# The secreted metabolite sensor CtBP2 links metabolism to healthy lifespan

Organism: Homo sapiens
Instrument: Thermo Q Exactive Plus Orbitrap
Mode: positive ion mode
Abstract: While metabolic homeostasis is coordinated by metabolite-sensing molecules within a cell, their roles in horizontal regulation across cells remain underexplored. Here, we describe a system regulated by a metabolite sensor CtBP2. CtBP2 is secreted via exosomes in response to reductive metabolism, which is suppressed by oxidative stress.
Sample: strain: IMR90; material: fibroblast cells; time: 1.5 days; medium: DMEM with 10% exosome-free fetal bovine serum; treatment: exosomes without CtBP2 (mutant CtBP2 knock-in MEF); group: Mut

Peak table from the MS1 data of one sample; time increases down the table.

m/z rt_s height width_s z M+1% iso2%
292.114 626 4.6e4 5 - - -
311.083 626 2.5e4 4 - - -
291.064 626 2.3e4 3 - - -
264.137 626 1.6e4 5 - - -
570.189 626 1.4e4 6 - - -
307.054 626 1.2e4 5 - - -
61.028 627 1.1e5 2 - - -
179.048 627 8.9e4 5 1 5 -
76.020 627 3.0e4 4 - - -
340.080 627 2.8e4 6 - - -
84.043 627 2.8e4 4 - - -
77.021 627 2.3e4 5 - - -
173.091 627 1.9e4 4 - - -
308.671 627 1.7e4 6 - - -
130.050 627 1.5e4 3 - - -
233.131 627 1.4e4 4 - - -
307.509 627 1.2e4 5 - - -
296.244 627 8.3e4 3 - - -
320.661 627 7.9e4 3 - - -
76.021 627 5.2e4 4 - - -
294.111 627 3.6e4 6 - - -
76.021 627 2.7e4 3 - - -
142.032 627 1.4e4 3 - - -
260.124 627 1.3e4 5 - - -
439.160 627 1.1e4 6 - - -
327.063 628 1.7e4 6 - - -
221.095 628 1.7e4 5 - - -
290.080 628 1.7e4 2 - - -
280.132 628 1.5e4 5 - - -
134.081 628 1.2e4 15 - - -
308.109 629 7.5e4 3 - - -
320.664 629 5.0e4 2 - - -
278.134 629 4.1e4 8 - - -
248.160 629 3.9e4 17 1 19 -
130.049 629 2.0e4 5 - - -
216.170 629 1.8e4 14 - - -
245.059 629 1.5e4 5 - - -
164.091 629 4.1e4 4 - - -
87.080 629 3.9e4 21 - - -
324.085 629 2.6e4 10 - - -
263.106 629 2.2e4 10 - - -
308.114 629 1.8e4 6 - - -
69.113 629 1.4e4 3 - - -
264.155 630 1.5e4 9 - - -
290.098 630 2.7e4 5 - - -
157.086 630 1.2e4 4 - - -
262.139 631 4.8e4 16 1 12 -
232.165 631 4.1e4 23 1 15 -
182.081 631 1.2e4 7 - - -
74.060 632 1.5e4 2 - - -
141.091 633 1.6e4 4 1 12 -
101.060 633 1.4e4 218 - - -
113.060 635 1.2e4 5 - - -
335.096 636 1.8e4 5 2 31 -
344.090 636 1.2e4 6 1 18 -
118.086 637 1.3e5 15 - - -
304.150 638 1.4e4 6 1 13 -
195.069 640 6.0e4 5 2 14 -
73.065 640 4.9e4 187 - - -
483.151 640 2.4e4 6 2 54 -
249.155 641 1.5e4 42 - - -
292.113 641 1.2e4 6 - - -
114.066 641 1.2e4 36 - - -
456.634 644 2.4e4 5 1 9 -
141.091 644 1.6e4 11 - - -
69.113 644 4.6e4 28 - - -
364.117 645 2.1e4 5 - - -
206.102 645 1.6e4 6 1 11 -
141.091 646 1.4e4 2 - - -
278.572 647 3.0e4 6 2 17 -
249.108 647 1.6e4 4 - - -
118.086 647 1.3e5 17 - - -
87.080 648 3.5e4 6 - - -
113.060 649 1.4e4 16 - - -
141.091 649 1.3e4 3 - - -
203.102 649 1.9e4 5 1 9 -
166.986 650 1.2e4 30 - - -
378.132 651 4.7e4 5 1 15 -
178.107 651 1.6e4 5 - - -
379.127 652 4.9e4 5 1 12 5
323.144 652 3.1e4 6 1 13 -
364.117 653 4.9e4 5 1 13 -
87.080 653 3.7e4 9 - - -
169.086 653 1.2e4 8 1 12 -
380.111 653 6.6e4 6 1 13 5
366.132 653 4.4e4 5 1 13 7
141.091 653 1.5e4 6 - - -
392.111 655 5.7e4 5 1 15 4
320.108 655 2.2e4 6 1 12 -
493.703 655 2.0e4 5 2 55 -
389.107 656 1.9e4 5 2 36 -
392.148 656 1.2e4 7 1 13 -
294.154 657 9.9e4 5 1 13 -
478.697 657 1.8e4 5 2 44 -
306.093 657 1.5e4 6 1 15 -
204.086 659 2.3e4 6 1 11 -
380.148 659 2.6e4 7 1 17 7
300.585 660 1.7e4 7 2 22 -
134.027 660 9.5e4 2 - - -
132.958 660 2.7e4 12 - - -
358.776 660 1.9e4 6 3 48 -
463.198 660 1.5e4 5 2 54 -
537.661 661 5.6e4 5 2 33 -
312.128 661 1.5e4 5 1 10 -
280.139 662 6.0e4 5 1 10 -
277.103 662 4.5e4 6 1 12 -
113.060 662 1.4e4 19 - - -
141.091 662 1.3e4 3 - - -
237.054 663 2.4e4 7 1 11 -
88.021 663 4.2e4 5 - - -
371.604 664 2.1e4 7 - - -
118.086 665 1.2e5 7 - - -
87.080 665 3.9e4 38 - - -
394.127 665 1.7e4 5 1 19 -
504.179 666 1.4e4 7 - - -
268.562 667 2.5e4 5 2 21 -
141.091 667 1.5e4 5 - - -
219.097 667 1.8e4 5 - - -
251.123 668 4.4e4 5 1 10 -
261.144 668 1.2e4 6 - - -
221.577 668 1.2e4 4 2 26 -
599.165 669 2.2e4 5 - - -
659.984 669 7.0e4 9 1 11 8
399.779 670 3.8e4 6 3 43 -
460.676 672 9.9e4 5 2 42 -
88.112 674 4.4e4 253 - - -
467.684 675 1.9e4 6 2 35 -
252.107 675 4.2e4 5 1 11 -
192.086 676 2.6e4 6 1 9 -
220.081 676 1.4e4 5 - - -
141.091 677 1.4e4 12 - - -
113.060 677 1.3e4 4 - - -
118.086 678 1.3e5 7 - - -
132.958 679 4.4e4 10 - - -
170.980 679 2.6e4 9 - - -
475.682 679 2.4e4 5 2 45 -
163.977 679 1.4e4 58 - - -
106.964 679 1.4e4 5 - - -
113.060 679 1.4e4 6 - - -
481.700 680 4.4e4 5 2 41 -
482.690 680 1.9e4 6 2 43 -
268.102 680 1.9e4 7 1 12 -
321.598 681 1.3e4 7 2 32 -
422.122 681 1.2e4 6 1 22 -
118.086 682 1.3e5 6 - - -
488.708 683 2.8e4 6 2 38 -
193.049 683 1.9e4 6 2 14 -
385.090 683 1.8e4 5 1 17 -
141.091 684 1.4e4 4 - - -
478.185 685 2.2e4 5 1 22 8
496.195 685 1.3e4 6 1 18 -
533.706 686 7.3e4 6 2 46 -
69.113 686 4.6e4 45 - - -
132.958 688 3.5e4 3 - - -
496.687 688 2.7e4 6 2 41 -
400.145 688 9.8e4 6 1 16 3
540.713 688 2.1e4 6 1 12 -
141.091 690 1.6e4 6 - - -
118.086 690 1.2e5 4 - - -
132.958 690 2.5e4 3 - - -
238.038 691 7.6e4 11 1 7 6
548.711 692 2.1e4 6 2 46 -
554.729 692 1.9e4 6 2 54 -
83.085 692 1.3e4 218 - - -
113.060 692 1.2e4 18 - - -
132.958 693 2.9e4 2 - - -
561.737 693 2.7e4 7 2 45 -
555.719 693 2.1e4 5 2 43 -
562.216 694 1.4e4 8 2 47 -
541.703 695 1.6e4 8 2 51 -
168.979 695 1.1e5 13 1 2 -
136.953 695 3.3e4 3 - - -
152.969 695 2.3e4 10 - - -
239.514 695 1.7e4 5 - - -
154.964 695 1.2e4 3 - - -
74.096 696 5.4e4 97 - - -
118.086 696 1.2e5 14 - - -
489.679 698 3.0e4 6 1 18 -
141.091 698 1.2e4 2 - - -
490.181 699 1.2e4 7 2 48 -
249.155 700 1.6e4 17 1 12 -
569.716 700 2.6e4 6 2 52 -
141.091 701 1.4e4 4 - - -
132.958 702 4.1e4 11 - - -
562.726 702 1.5e4 5 2 61 -
87.080 703 3.8e4 13 - - -
344.133 703 2.4e4 6 1 24 -
659.984 704 7.3e4 6 1 13 8
328.138 704 3.2e4 6 1 18 -
141.091 704 1.6e4 4 - - -
152.969 705 1.6e4 10 - - -
569.734 706 1.3e4 7 2 62 -
118.086 708 1.2e5 9 - - -
164.037 709 1.4e4 14 - - -
141.091 709 1.4e4 6 - - -
469.105 710 2.7e4 8 1 14 9
562.708 710 1.6e4 8 2 78 -
622.729 710 1.5e4 6 2 64 -
169.086 710 1.3e4 32 - - -
132.958 714 3.1e4 5 - - -
